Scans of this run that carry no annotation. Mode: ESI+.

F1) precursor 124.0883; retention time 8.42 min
[83.0621/1, 84.0431/1, 101.9472/1, 115.9688/1, 116.9698/4, 124.0865/100]

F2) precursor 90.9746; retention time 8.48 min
[89.0017/100]

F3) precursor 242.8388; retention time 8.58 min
[107.9665/100, 147.1185/60, 162.9996/52, 175.0104/76, 182.8883/55, 183.0436/64, 203.9949/86, 220.8771/79, 224.0975/50, 228.1050/40, 228.9115/88, 241.1422/64]

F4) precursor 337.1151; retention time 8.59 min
[135.0027/86, 157.1074/79, 167.1423/76, 169.8679/62, 175.9555/69, 191.0482/72, 224.8858/100]

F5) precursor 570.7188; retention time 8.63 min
[80.9473/5, 81.0282/6, 175.0398/8, 175.1338/5, 186.1252/5, 200.9534/5, 205.1142/5, 228.8228/6, 354.8048/6, 371.2390/10, 400.7313/5, 529.2520/5, 567.3694/6, 570.7194/100]

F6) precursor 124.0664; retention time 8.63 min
[83.0598/100, 84.0606/21, 115.9653/23, 116.9655/26]

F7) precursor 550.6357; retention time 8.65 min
[172.0682/4, 184.8904/6, 208.9167/4, 233.0207/4, 243.0895/4, 298.3421/6, 342.7684/5, 345.2357/5, 348.9342/4, 349.2699/4, 384.7407/4, 409.3614/4, 418.8068/4, 550.6285/100]

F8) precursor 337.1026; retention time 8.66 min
[82.9416/4, 111.1189/7, 124.1177/5, 132.9859/6, 184.8919/10, 242.8496/3, 289.0297/3, 335.1699/7, 335.2603/4, 337.1046/100]

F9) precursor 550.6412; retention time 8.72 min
[80.9455/41, 81.0662/38, 90.9787/74, 162.9057/49, 163.1437/33, 171.0328/40, 184.8875/78, 186.8943/34, 190.8981/71, 218.9138/32, 298.3511/100, 486.6708/44, 537.4249/38, 548.5912/49]

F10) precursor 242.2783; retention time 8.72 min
[85.1024/100, 107.9657/45, 111.1138/37, 142.0838/37, 184.8929/43, 184.9886/29, 185.8716/29, 225.1417/32, 226.1838/48, 238.8822/66]

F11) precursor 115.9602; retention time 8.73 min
[74.9376/25, 92.9242/7, 92.9464/13, 102.9413/9, 110.9559/11, 112.9239/7, 115.9631/100]

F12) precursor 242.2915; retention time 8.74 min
[85.0989/48, 113.1306/52, 118.0628/31, 184.8505/31, 184.8913/100, 200.0945/46, 203.0907/60, 213.1030/52]

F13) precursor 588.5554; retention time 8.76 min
[80.9463/12, 117.0916/30, 184.8933/22, 190.9110/21, 216.8908/13, 245.0794/13, 284.8126/14, 288.2236/16, 347.8082/13, 356.9111/12, 456.3579/13, 585.4836/20, 585.6124/16, 588.5576/100]

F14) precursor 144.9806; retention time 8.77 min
[100.0728/2, 121.9343/4, 121.9658/100, 131.9627/13, 144.9826/24]

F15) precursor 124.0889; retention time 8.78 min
[74.9350/1, 83.0613/1, 92.9492/1, 115.9506/1, 116.9717/2, 124.0867/100]

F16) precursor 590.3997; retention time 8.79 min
[81.0302/10, 147.0164/8, 184.8915/7, 186.1209/8, 215.1409/9, 264.2746/9, 310.3002/7, 344.9103/7, 352.8011/15, 420.7718/7, 478.7419/10, 587.5455/61, 588.5508/50, 590.4003/100]

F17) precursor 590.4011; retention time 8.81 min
[81.0296/8, 90.9771/7, 152.0768/4, 184.8821/7, 216.9200/8, 284.8155/7, 546.6386/4, 586.4552/5, 587.4884/5, 587.5456/64, 588.3907/10, 588.4868/4, 588.5469/34, 590.4011/100]

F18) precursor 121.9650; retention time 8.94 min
[112.0166/20, 121.9657/100]

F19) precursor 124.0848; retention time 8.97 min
[82.0628/2, 83.0613/2, 107.0580/1, 116.9794/1, 124.0861/100]

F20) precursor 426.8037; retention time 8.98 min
[90.9759/100, 168.0311/7, 175.9431/7, 184.8877/9, 190.9062/11, 252.8440/9, 258.8890/14, 261.1541/8, 284.8161/16, 294.8152/7, 300.8587/7, 357.1488/8, 383.0064/8, 411.3600/7]

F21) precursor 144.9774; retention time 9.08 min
[121.9655/100, 123.9647/4, 131.9390/3, 131.9605/11]

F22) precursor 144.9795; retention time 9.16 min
[103.9554/3, 121.9656/100, 122.9670/4, 123.9636/4, 131.9621/11, 144.9819/32]

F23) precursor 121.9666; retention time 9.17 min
[108.0919/11, 120.0803/7, 121.9658/100]

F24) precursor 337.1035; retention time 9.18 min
[152.0004/13, 198.1940/8, 270.0235/7, 292.1069/8, 321.0798/8, 335.1824/7, 335.2172/8, 337.1044/100]

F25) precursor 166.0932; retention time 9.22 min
[83.0518/8, 107.0587/9, 124.0861/100, 125.0836/5, 148.0833/11, 149.0501/5]

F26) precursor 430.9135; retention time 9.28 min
[90.9740/25, 158.9583/21, 162.9050/5, 184.8916/31, 204.9898/7, 226.9513/100, 278.2007/9, 300.8479/6, 362.9285/5, 363.9202/7, 428.3123/6, 428.3884/6, 429.2857/24, 429.3312/12]

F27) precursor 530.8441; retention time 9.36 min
[90.9769/23, 158.9636/24, 181.1259/6, 190.9056/5, 202.0862/5, 226.8617/6, 226.9503/100, 228.9611/5, 231.0013/7, 233.0350/7, 336.8103/8, 353.1908/6, 527.4100/5, 529.3220/6]

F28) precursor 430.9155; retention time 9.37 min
[90.9760/23, 158.9647/43, 184.8892/16, 184.9841/8, 192.9301/9, 193.0519/8, 226.9507/100, 263.0836/8, 277.1517/8, 282.8206/8, 362.9281/9, 428.7289/9, 429.2793/9, 429.3210/21]

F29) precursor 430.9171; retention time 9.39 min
[80.9472/7, 90.9758/27, 96.9226/9, 139.1098/7, 158.9634/23, 226.9525/100, 264.8550/7, 265.9981/7, 284.8237/7, 314.9661/8, 318.8678/7, 428.3879/7, 429.2299/7, 429.3201/9]

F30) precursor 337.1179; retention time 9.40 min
[139.0724/45, 152.0059/100, 190.9057/44, 191.1708/73, 193.0040/44, 198.8812/44, 269.0089/44, 270.9791/44, 274.9390/38, 279.1547/31, 294.9695/29, 303.1211/53]

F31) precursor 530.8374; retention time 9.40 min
[90.9746/15, 158.9642/19, 172.9863/5, 186.8842/4, 186.9935/6, 190.9029/8, 191.9070/11, 226.9516/100, 250.8643/6, 253.2136/5, 295.0945/6, 362.9286/6, 364.9553/5, 401.8592/5]

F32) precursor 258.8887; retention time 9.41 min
[90.9759/100, 122.9888/5, 132.9907/6, 133.9824/4, 161.0467/6, 190.0237/10, 190.8996/13, 213.0133/7, 216.0344/8, 229.1117/4, 239.1320/5, 256.8685/5, 257.1028/6, 257.1278/5]

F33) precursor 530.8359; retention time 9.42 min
[90.9766/52, 120.9906/6, 158.9644/18, 188.9108/7, 190.9024/8, 198.9944/6, 226.9531/100, 227.9565/8, 253.1105/6, 270.9786/6, 294.9385/9, 311.2078/6, 364.9520/9, 463.0030/7]

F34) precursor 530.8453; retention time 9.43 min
[90.9730/9, 132.0126/6, 132.9898/10, 158.9654/17, 184.8885/6, 190.8995/7, 191.9115/7, 226.9515/100, 294.9459/7, 311.1294/6, 317.3250/6, 361.0472/8, 462.8672/7, 530.8477/12]

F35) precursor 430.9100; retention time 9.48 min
[90.9756/31, 96.9172/8, 123.0409/10, 158.9642/55, 192.9064/9, 198.8875/10, 209.0840/8, 226.9525/100, 281.8670/8, 362.9522/12, 365.1850/8, 410.9111/9, 428.3049/9, 429.2903/9]

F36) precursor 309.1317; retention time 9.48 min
[172.0091/7, 173.0752/7, 174.9826/7, 184.8913/13, 184.9785/7, 240.0033/6, 242.1131/7, 263.9549/6, 307.1102/5, 307.1611/10, 307.1955/7, 309.1296/100]

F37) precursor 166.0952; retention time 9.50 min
[80.9468/4, 109.0787/4, 120.0719/5, 123.0926/5, 124.0871/82, 125.0817/12, 135.0874/4, 148.0375/3, 149.0831/6, 166.0963/100]

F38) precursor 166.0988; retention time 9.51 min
[121.9790/5, 124.0867/73, 125.0834/27, 126.0268/4, 164.1229/5, 166.0981/100]

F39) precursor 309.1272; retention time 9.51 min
[90.9760/53, 138.8901/30, 169.0490/37, 184.8877/100, 206.0895/44, 213.9856/36, 233.1464/31, 238.9082/25, 240.9103/22, 242.0023/23, 263.1480/30, 307.1397/29, 307.1732/38]

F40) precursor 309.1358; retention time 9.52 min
[87.9768/49, 106.9488/41, 120.9878/49, 135.1164/57, 140.0615/58, 152.0485/51, 172.9754/47, 174.0559/53, 174.9791/41, 199.1489/53, 240.9661/89, 240.9911/60, 251.0865/45, 307.1545/100]

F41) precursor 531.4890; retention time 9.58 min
[90.9755/17, 148.0059/3, 158.9654/15, 190.9095/4, 196.1749/3, 223.0024/4, 226.9511/100, 227.9533/9, 257.1087/3, 295.0127/3, 326.8805/3, 326.9147/3, 362.9312/6, 531.4871/85]

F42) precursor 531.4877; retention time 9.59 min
[90.9759/13, 106.9667/2, 158.9634/13, 198.9468/2, 209.0832/2, 213.2641/2, 226.9507/66, 260.9485/2, 296.8647/2, 362.9248/3, 420.7836/4, 511.0098/2, 529.5520/3, 531.4874/100]

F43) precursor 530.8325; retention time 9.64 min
[90.9733/14, 108.9887/3, 158.9638/19, 161.0209/4, 171.0307/3, 179.0338/3, 226.9516/100, 282.3458/3, 293.7581/3, 309.1711/4, 361.1604/3, 362.8864/3, 362.9621/3, 385.2432/3]

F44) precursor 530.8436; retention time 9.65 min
[90.9750/20, 158.9655/41, 190.0162/5, 200.9176/5, 216.9270/4, 226.9527/100, 227.0039/4, 227.9556/6, 256.9749/4, 282.8098/5, 296.8708/4, 332.9102/4, 362.9285/5, 528.9965/4]

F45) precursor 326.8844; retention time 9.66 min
[90.9518/7, 90.9760/100, 134.9977/3, 158.9168/3, 158.9639/75, 190.9022/12, 192.8966/3, 229.9007/3, 243.8546/4, 263.8852/3, 279.9049/5, 280.8937/4, 325.1735/5, 325.2399/3]

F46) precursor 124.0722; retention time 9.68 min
[83.0593/100, 84.0627/43, 90.9469/49, 96.0550/51, 107.0599/100]

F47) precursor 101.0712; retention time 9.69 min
[97.5101/6, 101.0701/100]

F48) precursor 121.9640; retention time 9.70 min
[91.5050/7, 96.0540/7, 121.9658/100]

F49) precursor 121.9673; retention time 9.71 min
[120.9883/9, 121.9667/100, 122.0697/18, 122.0964/6]

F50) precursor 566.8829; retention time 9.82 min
[90.9753/36, 158.9640/70, 226.8855/13, 226.9507/100, 261.0814/10, 282.2772/10, 294.9390/38, 317.8683/10, 326.8922/11, 362.9274/32, 428.9561/10, 430.9096/41, 520.9092/12, 565.2929/10]

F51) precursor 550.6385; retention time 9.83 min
[80.9466/19, 87.0448/18, 90.9755/100, 101.0594/17, 158.9628/36, 204.9996/18, 216.9211/44, 226.9544/48, 258.1223/17, 298.3447/80, 299.3520/56, 326.8679/17, 547.3557/20, 548.6092/21]

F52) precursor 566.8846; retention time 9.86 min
[90.9754/16, 158.9653/40, 184.8861/17, 200.9521/11, 226.9530/100, 227.9507/12, 282.2833/17, 292.0009/11, 294.9340/35, 310.3104/14, 362.9242/56, 430.9208/18, 497.9921/11, 546.5246/17]

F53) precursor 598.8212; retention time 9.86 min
[90.9725/13, 132.9941/7, 139.1051/8, 158.9636/36, 200.9477/6, 226.9524/100, 227.9627/7, 294.9360/15, 331.9492/6, 362.9252/57, 430.9014/11, 460.8553/7, 527.2598/6, 595.3783/6]

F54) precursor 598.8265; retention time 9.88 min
[90.9760/32, 120.9868/16, 158.9642/28, 183.9018/9, 226.9526/100, 294.9405/25, 362.9325/45, 376.9128/8, 378.2690/9, 388.8640/7, 430.9066/15, 439.0145/11, 477.0284/9, 504.9297/11]

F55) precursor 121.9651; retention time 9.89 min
[120.9692/8, 121.9656/100, 122.0736/31]

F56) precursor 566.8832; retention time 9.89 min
[90.9772/11, 158.9656/76, 184.8905/12, 192.0473/11, 226.9537/100, 231.0671/11, 260.9879/12, 294.9286/19, 310.3100/14, 343.2315/11, 362.9305/46, 429.8683/15, 430.9195/38, 496.9922/15]

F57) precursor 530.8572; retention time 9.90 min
[90.9761/21, 158.9629/28, 184.8893/3, 226.9175/4, 226.9514/100, 227.9514/3, 228.9653/2, 256.9632/2, 318.9650/2, 362.9213/3, 364.9754/2, 418.7877/2, 463.2223/3]

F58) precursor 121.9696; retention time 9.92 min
[121.1080/5, 121.9648/100, 122.0951/5]

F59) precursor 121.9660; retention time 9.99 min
[80.9388/9, 121.9665/100]

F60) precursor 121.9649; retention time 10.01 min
[82.0649/4, 121.9644/100]

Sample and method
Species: Homo sapiens
Acquired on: impact
Sample: method: C18 reverse phase, ESI positive, Maxis Impact HD; extract: ethanol-water (9:1); time: day 12; clinical group: healthy; material: feces
Study: Malawi Legume Study
